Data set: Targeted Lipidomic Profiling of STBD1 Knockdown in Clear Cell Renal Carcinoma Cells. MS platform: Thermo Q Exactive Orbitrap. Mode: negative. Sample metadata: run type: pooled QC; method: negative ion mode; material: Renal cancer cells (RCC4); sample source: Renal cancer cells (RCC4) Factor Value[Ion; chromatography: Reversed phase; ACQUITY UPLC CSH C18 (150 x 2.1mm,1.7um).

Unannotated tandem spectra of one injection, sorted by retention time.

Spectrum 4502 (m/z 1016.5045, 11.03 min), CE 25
112.9846:100 281.2496:67 283.2640:27 534.6518:14 577.2284:16 591.7679:15 651.4667:16 744.5538:88 812.5400:30 880.5192:14

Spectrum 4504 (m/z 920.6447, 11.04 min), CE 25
112.9844:100 179.1339:9 245.2384:9 541.1032:11 658.5912:13 868.0621:16

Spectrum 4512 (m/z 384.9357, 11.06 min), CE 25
97.4787:45 112.9844:100 131.4549:7 180.9734:14 341.4146:8

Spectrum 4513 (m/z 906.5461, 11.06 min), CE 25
96.9438:14 112.9840:27 216.8660:15 234.1622:15 243.1517:14 281.2488:100 307.2646:70 309.2798:55 770.5634:91 771.8923:18

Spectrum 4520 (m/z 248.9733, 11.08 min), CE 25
112.9844:2 248.9731:100

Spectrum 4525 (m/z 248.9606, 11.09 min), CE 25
112.9843:100

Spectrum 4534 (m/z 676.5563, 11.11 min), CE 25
83.3010:20 93.6267:19 97.4792:100 100.8092:20 139.3794:21 239.7456:18 287.5545:17 288.2925:31 288.6628:18 619.3380:21

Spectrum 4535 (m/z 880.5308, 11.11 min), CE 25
112.9843:10 281.2487:100 283.2642:36 322.0061:6 480.3096:5 519.1913:6 579.1544:5 717.0337:5 744.5574:58 812.5381:8

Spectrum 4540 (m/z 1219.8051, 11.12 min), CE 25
319.0753:29 580.5474:77 580.6422:55 1173.7931:100

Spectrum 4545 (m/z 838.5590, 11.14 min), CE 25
210.8726:10 222.8318:10 279.2335:12 281.2483:84 283.2639:26 307.2641:100 309.2809:51 504.7241:11 770.5706:82 838.5567:15

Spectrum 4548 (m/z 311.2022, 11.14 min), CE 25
98.0041:5 115.9469:4 146.9605:6 149.0965:12 162.1168:5 174.9553:54 311.1990:100

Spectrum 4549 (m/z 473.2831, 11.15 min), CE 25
146.8316:4 241.9716:4 262.8362:4 363.3998:5 453.9324:5 473.2822:100

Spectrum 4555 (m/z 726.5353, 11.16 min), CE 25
100.9323:35 115.9194:92 158.9746:100 168.9855:6 197.0986:5 279.2318:15 281.2491:20 627.7389:6 726.5345:8

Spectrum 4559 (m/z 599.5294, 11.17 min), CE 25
101.0273:98 159.0324:96 161.1076:100 170.1756:100

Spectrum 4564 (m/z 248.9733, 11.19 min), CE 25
112.9843:1 248.9730:100

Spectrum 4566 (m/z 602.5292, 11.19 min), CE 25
114.0571:79 136.1208:71 149.1586:78 163.9312:79 257.8966:87 455.1441:85 520.4849:87 551.9293:100

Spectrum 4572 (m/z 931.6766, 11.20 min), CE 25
80.3112:6 97.4778:14 103.5220:7 318.1467:6 931.6750:100

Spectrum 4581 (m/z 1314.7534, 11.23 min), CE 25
101.0227:14 112.9842:100 120.0265:11 161.0443:12 179.0559:22 221.0669:17 317.0526:11 784.6123:12 885.3759:13 1132.7698:54

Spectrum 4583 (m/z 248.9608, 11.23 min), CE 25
112.9843:100

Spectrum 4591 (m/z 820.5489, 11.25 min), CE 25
208.1023:6 255.2336:13 269.2494:7 283.2653:10 297.2810:6 303.2354:6 305.2487:100 464.3139:14 752.5561:32 760.5939:6

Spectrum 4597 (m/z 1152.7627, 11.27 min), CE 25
89.0229:49 101.0230:49 113.0232:29 143.0337:37 161.0447:50 179.0553:54 221.0669:33 620.5944:22 782.6515:29 1106.7584:100

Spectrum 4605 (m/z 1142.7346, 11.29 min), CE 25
89.0224:75 101.0227:55 179.0548:48 457.1054:35 782.6522:45 832.6566:38 1082.8956:42 1106.7499:90 1115.5590:45 1142.7253:100

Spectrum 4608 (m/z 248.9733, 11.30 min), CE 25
112.9843:2 248.9731:100

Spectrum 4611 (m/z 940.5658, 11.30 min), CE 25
77.8903:4 83.9296:5 112.9777:5 112.9843:34 140.9133:5 357.2800:100 446.3020:7 464.3148:6 701.1672:6 804.5909:55

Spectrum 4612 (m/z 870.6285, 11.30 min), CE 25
86.9860:7 99.9382:9 112.9843:100 128.0683:8 231.1096:7 251.1083:7 281.2480:10 453.3228:10 528.9250:9

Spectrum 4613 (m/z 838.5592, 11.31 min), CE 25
80.9146:20 97.8648:7 283.2640:27 307.2647:100 626.9566:7 770.5709:34

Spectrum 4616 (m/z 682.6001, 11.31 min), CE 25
89.4958:29 97.4787:56 107.7148:34 636.5913:100

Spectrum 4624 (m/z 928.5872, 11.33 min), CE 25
112.9843:100 149.0413:4 179.2271:4 180.9723:5 187.1106:4 230.7583:5 299.3163:4 363.9448:4 380.2789:6 762.2433:5

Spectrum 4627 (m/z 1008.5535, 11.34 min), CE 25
106.8702:12 112.9846:71 112.9908:13 357.2806:100 464.3127:16 804.5912:44 874.9151:14 916.0576:13 970.5679:13

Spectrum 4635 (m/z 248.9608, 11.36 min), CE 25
112.9843:100
